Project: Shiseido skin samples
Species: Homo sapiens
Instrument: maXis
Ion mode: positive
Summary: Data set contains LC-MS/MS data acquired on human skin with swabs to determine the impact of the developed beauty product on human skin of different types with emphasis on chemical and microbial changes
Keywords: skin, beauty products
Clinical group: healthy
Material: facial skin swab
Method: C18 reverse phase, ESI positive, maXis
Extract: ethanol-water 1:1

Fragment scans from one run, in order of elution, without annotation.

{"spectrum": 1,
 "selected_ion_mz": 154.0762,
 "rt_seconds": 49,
 "msms": {"154.076": 100, "96.033": 12, "136.106": 10, "114.050": 9, "134.058": 9, "105.036": 8, "151.027": 7, "104.032": 6, "115.006": 6, "145.014": 4, "93.032": 4}}

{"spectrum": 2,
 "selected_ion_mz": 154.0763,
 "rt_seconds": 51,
 "msms": {"154.076": 100, "151.028": 9, "115.006": 9, "87.029": 6, "125.054": 5, "144.030": 5, "125.005": 4, "112.990": 4, "134.056": 4, "133.016": 4, "96.034": 4, "114.044": 4, "136.101": 3, "105.039": 2}}

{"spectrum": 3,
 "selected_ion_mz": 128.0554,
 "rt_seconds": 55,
 "msms": {"105.038": 100, "114.045": 90, "96.031": 59, "126.054": 57, "78.023": 48, "123.047": 42, "99.067": 30, "115.006": 25, "99.005": 24, "106.039": 9}}

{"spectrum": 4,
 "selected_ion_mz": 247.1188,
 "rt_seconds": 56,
 "msms": {"247.121": 100, "228.021": 13, "245.098": 13, "114.056": 7}}

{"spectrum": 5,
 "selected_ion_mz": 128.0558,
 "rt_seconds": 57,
 "msms": {"105.040": 100, "114.046": 28, "117.055": 25, "80.993": 24, "86.059": 19, "99.001": 19}}

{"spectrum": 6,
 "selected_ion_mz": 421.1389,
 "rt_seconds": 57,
 "msms": {"305.050": 100, "241.035": 67, "211.065": 42, "287.041": 28, "175.076": 19, "157.087": 18, "259.049": 16, "217.104": 15, "421.139": 15, "173.067": 14, "209.072": 14, "277.025": 13, "183.001": 12, "287.011": 12, "419.155": 11, "191.086": 10, "191.058": 10, "193.039": 9, "241.081": 9, "307.147": 9, "207.054": 8, "308.155": 8}}

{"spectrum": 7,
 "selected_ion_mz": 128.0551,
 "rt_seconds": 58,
 "msms": {"105.038": 100, "114.047": 75, "123.052": 16, "117.049": 13, "116.010": 13, "87.028": 12, "111.043": 9}}

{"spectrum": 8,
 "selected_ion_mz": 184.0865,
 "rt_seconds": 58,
 "msms": {"184.086": 100, "126.042": 79, "159.968": 76, "177.982": 73, "162.011": 61, "163.064": 39, "95.022": 33, "141.960": 30, "141.987": 27, "165.021": 27, "148.976": 27, "159.994": 25, "131.974": 24, "160.965": 23, "155.941": 9, "150.168": 6, "135.047": 5}}

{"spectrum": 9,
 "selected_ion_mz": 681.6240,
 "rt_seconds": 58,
 "msms": {"154.075": 100, "547.525": 78, "548.032": 24, "556.539": 22, "614.576": 18, "419.833": 12, "284.861": 12, "613.693": 12, "588.474": 11, "446.893": 11, "307.136": 10, "496.953": 10, "171.034": 9, "415.884": 9, "392.949": 8, "286.845": 8, "574.900": 7, "550.544": 7, "133.023": 7, "309.151": 7, "393.079": 6, "500.418": 6}}

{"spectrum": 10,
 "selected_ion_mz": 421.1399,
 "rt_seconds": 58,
 "msms": {"305.054": 100, "211.066": 46, "287.045": 45, "421.135": 35, "193.056": 29, "157.079": 25, "171.035": 22, "241.035": 20, "259.049": 15, "191.058": 14, "391.927": 12, "393.109": 12, "288.918": 11, "305.016": 10, "386.855": 10, "173.152": 10, "149.025": 10, "288.052": 8, "307.142": 8, "290.097": 8, "289.094": 7, "217.113": 7}}

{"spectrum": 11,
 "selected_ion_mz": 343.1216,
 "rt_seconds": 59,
 "msms": {"307.146": 100, "227.039": 67, "343.125": 65, "229.038": 42, "209.070": 39, "324.119": 39, "245.051": 32, "225.106": 32, "326.973": 29, "209.029": 25, "191.063": 25, "253.079": 23, "247.042": 22, "309.146": 21, "210.074": 19, "195.075": 19, "247.079": 18, "255.120": 17, "207.126": 14, "329.894": 13, "293.703": 7, "307.051": 6}}

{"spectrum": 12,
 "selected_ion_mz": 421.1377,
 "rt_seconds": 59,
 "msms": {"305.051": 100, "421.139": 61, "287.037": 41, "211.064": 33, "241.040": 19, "288.056": 19, "289.098": 19, "193.054": 19, "307.116": 19, "173.051": 17, "306.064": 16, "157.106": 15, "209.068": 15, "191.058": 15, "362.883": 15, "259.034": 14, "307.146": 13, "379.179": 12, "157.082": 12, "260.044": 11, "261.048": 11, "194.069": 11}}
